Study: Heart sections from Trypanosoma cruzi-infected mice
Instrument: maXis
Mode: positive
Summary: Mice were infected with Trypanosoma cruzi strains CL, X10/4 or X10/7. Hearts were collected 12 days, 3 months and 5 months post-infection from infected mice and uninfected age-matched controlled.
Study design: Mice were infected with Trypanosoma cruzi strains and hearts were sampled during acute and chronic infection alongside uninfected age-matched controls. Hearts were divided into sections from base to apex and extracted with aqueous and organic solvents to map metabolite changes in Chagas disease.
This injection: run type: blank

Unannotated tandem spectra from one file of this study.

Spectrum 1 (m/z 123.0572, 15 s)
- Large (> 10 %): 123.0571 96.0469 80.0516
- Small (≤ 10 %): 86.9949 78.0373

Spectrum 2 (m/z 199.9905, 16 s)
- Large (> 10 %): 188.9763 153.9616 141.9981 135.9494 132.9638 131.9760 130.9482 128.9503 125.9617 123.9627 117.9412 114.9746 92.9477 90.9484

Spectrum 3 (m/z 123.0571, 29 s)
- Large (> 10 %): 123.0572 96.0469 80.0507 78.0364

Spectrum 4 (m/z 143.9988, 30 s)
- Large (> 10 %): 125.9850 120.9811 84.9623
- Small (≤ 10 %): 133.9764 126.0896 118.9668 116.9747 102.9787 100.9894 86.9954 81.0677

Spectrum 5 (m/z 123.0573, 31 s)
- Large (> 10 %): 123.0575 96.0471 80.0514
- Small (≤ 10 %): 104.9138 97.0077

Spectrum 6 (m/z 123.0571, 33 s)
- Large (> 10 %): 123.0556 96.0445 80.0519 78.0355
- Small (≤ 10 %): 79.0410

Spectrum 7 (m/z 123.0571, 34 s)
- Large (> 10 %): 123.0582 96.0484 80.0512 78.0359

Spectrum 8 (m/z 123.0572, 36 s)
- Large (> 10 %): 123.0575 96.0446 80.0511
- Small (≤ 10 %): 121.0833

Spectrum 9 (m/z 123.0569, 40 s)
- Large (> 10 %): 123.0567 96.0471 80.0502
- Small (≤ 10 %): 106.0295 78.0333

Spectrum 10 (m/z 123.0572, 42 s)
- Large (> 10 %): 123.0570 96.0481 80.0513
- Small (≤ 10 %): 105.0457 81.0704 79.0551 78.9958 78.0348

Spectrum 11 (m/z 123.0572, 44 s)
- Large (> 10 %): 123.0577 96.0482 80.0516 78.0365

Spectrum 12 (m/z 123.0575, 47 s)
- Large (> 10 %): 123.0578 96.0479 80.0510 78.0326

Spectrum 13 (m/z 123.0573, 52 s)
- Large (> 10 %): 123.0565 96.0455 80.0510
- Small (≤ 10 %): 106.0313 95.0185

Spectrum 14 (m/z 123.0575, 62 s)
- Large (> 10 %): 123.0571 96.0450 80.0516
- Small (≤ 10 %): 106.0309 92.9248 78.0358

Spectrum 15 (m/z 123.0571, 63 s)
- Large (> 10 %): 123.0585 96.0446 80.0516 78.0366
- Small (≤ 10 %): 97.0101

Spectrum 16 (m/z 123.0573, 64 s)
- Large (> 10 %): 123.0573 96.0488 80.0517
- Small (≤ 10 %): 105.0684 99.0031 83.0638 78.0360

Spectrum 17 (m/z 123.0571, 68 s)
- Large (> 10 %): 123.0584 96.0450 80.0518
- Small (≤ 10 %): 95.0576 79.0583 78.0337

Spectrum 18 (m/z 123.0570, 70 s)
- Large (> 10 %): 123.0572 96.0455 80.0502
- Small (≤ 10 %): 97.0091

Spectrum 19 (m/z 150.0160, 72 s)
- Large (> 10 %): 150.0153 144.0025 122.0233 121.0208 108.9904 107.9530 104.0126 102.9739 100.0286 99.0059 97.0107 89.9414 84.9605 78.9987

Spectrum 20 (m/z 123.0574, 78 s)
- Large (> 10 %): 123.0568 96.0468 80.0516 78.0348
- Small (≤ 10 %): 106.0259

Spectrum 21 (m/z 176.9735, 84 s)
- Large (> 10 %): 153.9562 150.0205 148.0526 135.9453 131.0947 128.9525 125.9617 122.0255 108.9630 97.0110 91.0557 90.9496 89.9464 80.9946

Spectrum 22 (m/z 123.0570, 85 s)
- Large (> 10 %): 123.0561 96.0450 80.0516
- Small (≤ 10 %): 81.0537

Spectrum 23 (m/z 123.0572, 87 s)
- Large (> 10 %): 123.0570 96.0489 80.0517
- Small (≤ 10 %): 81.0484 78.0371

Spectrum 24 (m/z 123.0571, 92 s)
- Large (> 10 %): 123.0565 80.0511 78.0358
- Small (≤ 10 %): 96.0486 79.0000

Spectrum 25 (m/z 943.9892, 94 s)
- Large (> 10 %): 943.9841 922.2356 883.1055 502.3209 461.7379 204.9995
- Small (≤ 10 %): 850.4604 847.5311 837.8876 830.9530 816.0330 576.7170 536.4213 346.2365

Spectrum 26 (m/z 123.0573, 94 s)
- Large (> 10 %): 123.0581 96.0452 80.0516
- Small (≤ 10 %): 101.0062 88.9931 78.0299

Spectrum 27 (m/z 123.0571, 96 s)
- Large (> 10 %): 123.0576 81.0561 80.0514 78.0382

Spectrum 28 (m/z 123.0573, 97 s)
- Large (> 10 %): 123.0558 96.0448 80.0497 78.0380
- Small (≤ 10 %): 81.0553

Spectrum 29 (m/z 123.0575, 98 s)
- Large (> 10 %): 123.0566 106.0295 96.0483 80.0517 78.0387
- Small (≤ 10 %): 80.0174

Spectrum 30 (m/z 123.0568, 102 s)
- Large (> 10 %): 123.0565 96.0458 80.0511

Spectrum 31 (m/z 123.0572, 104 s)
- Large (> 10 %): 123.0577 96.0457 80.0522
- Small (≤ 10 %): 106.0299 78.0378

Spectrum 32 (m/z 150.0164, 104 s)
- Large (> 10 %): 126.9979 122.0240 120.9804 118.9912 108.9165 102.9722 97.0103 92.9010 84.9614 80.9964 78.9938
- Small (≤ 10 %): 88.0092 84.9292

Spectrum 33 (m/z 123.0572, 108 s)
- Large (> 10 %): 123.0568 96.0474 80.0522 78.0357

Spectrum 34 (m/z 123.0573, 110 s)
- Large (> 10 %): 123.0569 96.0466 80.0515
- Small (≤ 10 %): 81.0554 78.0350

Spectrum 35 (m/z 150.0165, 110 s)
- Large (> 10 %): 122.0151 104.0078 99.0025 84.9620
- Small (≤ 10 %): 150.0204 145.0068 138.9931 131.9991 120.9794 120.0264 102.9698 97.0091

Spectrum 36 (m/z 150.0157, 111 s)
- Large (> 10 %): 150.0152 127.0010 126.9748 122.0197 105.0061 99.0049 96.0563 90.9106 88.9922 84.9615

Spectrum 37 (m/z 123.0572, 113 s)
- Large (> 10 %): 123.0576 96.0475 80.0515
- Small (≤ 10 %): 78.0352

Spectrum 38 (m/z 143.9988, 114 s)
- Large (> 10 %): 142.0757 116.9737 102.9715 98.0660 84.9601 84.9430 84.8756
- Small (≤ 10 %): 98.9894

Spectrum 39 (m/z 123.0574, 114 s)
- Large (> 10 %): 123.0570 96.0495 80.0522 79.0447
- Small (≤ 10 %): 95.0892 92.0504 78.0353

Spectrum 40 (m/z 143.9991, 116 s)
- Large (> 10 %): 103.9958 100.0199 84.9622
- Small (≤ 10 %): 102.9729 92.9479

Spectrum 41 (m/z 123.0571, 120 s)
- Large (> 10 %): 123.0570 96.0460 80.0515
- Small (≤ 10 %): 91.0556 78.0363

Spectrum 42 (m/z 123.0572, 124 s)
- Large (> 10 %): 123.0582 96.0504 80.0524
- Small (≤ 10 %): 107.0318 105.0470

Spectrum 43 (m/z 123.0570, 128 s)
- Large (> 10 %): 123.0580 96.0456 80.0519
- Small (≤ 10 %): 106.0291 78.0333

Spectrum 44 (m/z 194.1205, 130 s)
- Large (> 10 %): 187.0030 176.9407 135.0460 107.0503 84.9642
- Small (≤ 10 %): 184.9523 166.0780 143.0123 134.0139 124.9989 103.0647 95.0511 74.9785 74.9398

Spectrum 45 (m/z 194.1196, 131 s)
- Large (> 10 %): 194.1195 136.0484 135.0449 108.0538 107.0514
- Small (≤ 10 %): 165.0168 149.0589 135.9207 134.8407 118.0761 102.0169 95.0545 80.0610

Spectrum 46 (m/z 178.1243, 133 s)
- Large (> 10 %): 178.1249 119.0501 91.0563
- Small (≤ 10 %): 148.9827 130.9689 120.0545 114.9819 110.0348 92.0609 91.0861

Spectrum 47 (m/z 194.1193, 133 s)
- Large (> 10 %): 194.1198 135.0460 107.0505
- Small (≤ 10 %): 136.0456 112.8674 108.0513 106.0778 105.0445 95.0490 81.0779 79.0538

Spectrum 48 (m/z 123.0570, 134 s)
- Large (> 10 %): 123.0566 96.0449 80.0516
- Small (≤ 10 %): 106.0276 86.0495 83.0623 80.0918

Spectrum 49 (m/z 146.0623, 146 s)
- Large (> 10 %): 118.0656 117.0584 116.0629 92.0560 91.0561 78.9993
- Small (≤ 10 %): 130.0802 123.0490 82.0749

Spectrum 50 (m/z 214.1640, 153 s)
- Large (> 10 %): 131.0523 95.0188 91.0574 81.0014 79.0228 77.0435 77.0077 75.0274
- Small (≤ 10 %): 191.1516 173.1440 127.0935 97.0373 93.0383 85.0496

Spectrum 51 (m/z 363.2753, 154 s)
- Large (> 10 %): 251.1440 172.9944 172.0125 171.0163 157.0017 156.0245 155.0207 154.9888 153.0068 138.9880 137.0095 123.0839 95.0882 79.0246

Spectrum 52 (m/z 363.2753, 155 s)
- Large (> 10 %): 225.0049 211.0835 172.0173 171.0143 156.9965 155.0208 153.0025 137.0102 133.0348 126.0596 121.0136 95.0864 85.0668 84.0551

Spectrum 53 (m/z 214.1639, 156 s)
- Large (> 10 %): 103.0577 97.0312 80.0211 79.0224
- Small (≤ 10 %): 170.1030 131.0945 117.0754 111.0520 95.0168 93.0426 85.0639 83.0919 81.0197 77.0431

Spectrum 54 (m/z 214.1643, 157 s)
- Large (> 10 %): 191.1507 117.0758 103.0607 95.0196 93.0376 79.0231 77.0057 75.0274
- Small (≤ 10 %): 173.1343 119.0453 114.0288 107.0915 104.0662 97.0317

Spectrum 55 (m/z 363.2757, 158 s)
- Large (> 10 %): 173.0212 171.0152 157.0014 155.0207 154.9883 153.0048 137.0100 121.0151 93.0412
- Small (≤ 10 %): 245.1577 154.0048 105.0737 79.0248 77.0072

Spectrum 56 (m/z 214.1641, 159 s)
- Large (> 10 %): 173.1402 97.0355 95.0176 79.0228 77.0077 75.0279
- Small (≤ 10 %): 191.1468 159.0851 138.0349 127.0995 117.0778 105.0629 102.0406 80.0208

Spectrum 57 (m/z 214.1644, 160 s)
- Large (> 10 %): 191.1479 95.0189 93.0377 79.0231 77.0436
- Small (≤ 10 %): 155.1282 144.0977 107.0559 105.0726 103.0554 97.0325 95.0527 91.0549 77.0067

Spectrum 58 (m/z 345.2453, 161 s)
- Large (> 10 %): 191.1484 173.0087 172.0153 171.0159 156.9994 156.0192 155.0224 153.0056 147.1222 137.0099 125.0998 113.0269 91.0566 79.0227

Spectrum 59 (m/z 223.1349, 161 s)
- Large (> 10 %): 209.0129 165.0560 153.0902 153.0211 149.0246 142.9772 125.0054 120.0858 108.0595 107.0491 105.0762 97.0588 91.0538 79.0540

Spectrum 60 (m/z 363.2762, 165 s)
- Large (> 10 %): 172.0164 171.0164 157.0014 155.0224 153.0041 137.0103
- Small (≤ 10 %): 363.2749 173.0140 156.0230 138.0103 121.0179 119.0008 93.0383 75.0276

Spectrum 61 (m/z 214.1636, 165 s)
- Large (> 10 %): 173.1353 95.0150 79.0229 77.0439 75.0285
- Small (≤ 10 %): 191.1531 191.0787 168.1446 117.0749 107.0878 107.0496 87.0693 81.0279 77.0062

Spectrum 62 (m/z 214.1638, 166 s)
- Large (> 10 %): 173.1353 99.0625 79.0226
- Small (≤ 10 %): 167.1155 131.0532 117.0779 111.0474 97.0325 95.0878 95.0506 95.0147 93.0409 77.0097 75.0256

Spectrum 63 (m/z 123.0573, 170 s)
- Large (> 10 %): 123.0576 96.0472 80.0518 78.0356
- Small (≤ 10 %): 83.0665

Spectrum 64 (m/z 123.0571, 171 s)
- Large (> 10 %): 123.0572 80.0506
- Small (≤ 10 %): 95.0907 78.0374
